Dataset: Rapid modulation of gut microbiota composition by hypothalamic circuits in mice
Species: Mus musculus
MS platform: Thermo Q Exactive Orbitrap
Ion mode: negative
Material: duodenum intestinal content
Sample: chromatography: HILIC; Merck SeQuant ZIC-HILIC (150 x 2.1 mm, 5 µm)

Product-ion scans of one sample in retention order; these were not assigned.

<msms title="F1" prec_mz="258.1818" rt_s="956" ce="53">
<mz>258.1828 218.0549 179.0089 145.0998 103.9890 91.9906</mz>
<intensity>92 63 60 100 68 82</intensity>
</msms>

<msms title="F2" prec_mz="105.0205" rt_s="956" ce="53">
<mz>105.0200 86.7159 83.2063 76.5517 59.0139 54.3633</mz>
<intensity>16 13 11 14 100 11</intensity>
</msms>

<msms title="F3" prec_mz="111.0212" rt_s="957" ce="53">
<mz>111.0213 94.0338 88.1200 78.9596</mz>
<intensity>100 48 56 83</intensity>
</msms>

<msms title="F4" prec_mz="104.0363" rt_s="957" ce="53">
<mz>78.6647 75.9257 75.3272 74.0251 72.0090 67.7013 51.6697 51.5387</mz>
<intensity>77 69 69 100 79 61 64 64</intensity>
</msms>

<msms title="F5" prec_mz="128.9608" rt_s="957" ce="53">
<mz>91.9906 84.9436 58.9813 57.1536</mz>
<intensity>30 100 16 17</intensity>
</msms>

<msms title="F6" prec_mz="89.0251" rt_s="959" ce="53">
<mz>89.0251 83.4241 71.0141 62.6231</mz>
<intensity>100 2 3 2</intensity>
</msms>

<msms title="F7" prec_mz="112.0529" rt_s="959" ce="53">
<mz>112.0532 95.6224 92.3631 92.3572 91.9920 82.9714 69.5942 67.2663 58.7343 57.4412 57.4118</mz>
<intensity>100 3 3 3 5 3 3 2 3 2 3</intensity>
</msms>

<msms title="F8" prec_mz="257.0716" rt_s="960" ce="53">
<mz>192.9941 160.8153 91.9917 76.9276</mz>
<intensity>90 84 100 100</intensity>
</msms>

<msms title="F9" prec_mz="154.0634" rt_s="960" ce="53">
<mz>154.0635 93.0468 71.0851 67.0303 63.0782</mz>
<intensity>89 100 59 71 60</intensity>
</msms>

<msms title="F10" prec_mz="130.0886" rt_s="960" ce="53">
<mz>130.0892 91.9904 61.9884 54.2663 50.3059</mz>
<intensity>11 12 100 9 8</intensity>
</msms>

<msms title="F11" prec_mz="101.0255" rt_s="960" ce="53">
<mz>91.9909 61.0813 52.1795</mz>
<intensity>100 72 68</intensity>
</msms>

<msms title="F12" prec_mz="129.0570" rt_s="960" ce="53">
<mz>110.2309 110.2227 84.9438 60.1632 59.4435 58.5282 58.4810 53.7594 53.0423 52.8567</mz>
<intensity>28 24 100 27 19 23 25 19 21 20</intensity>
</msms>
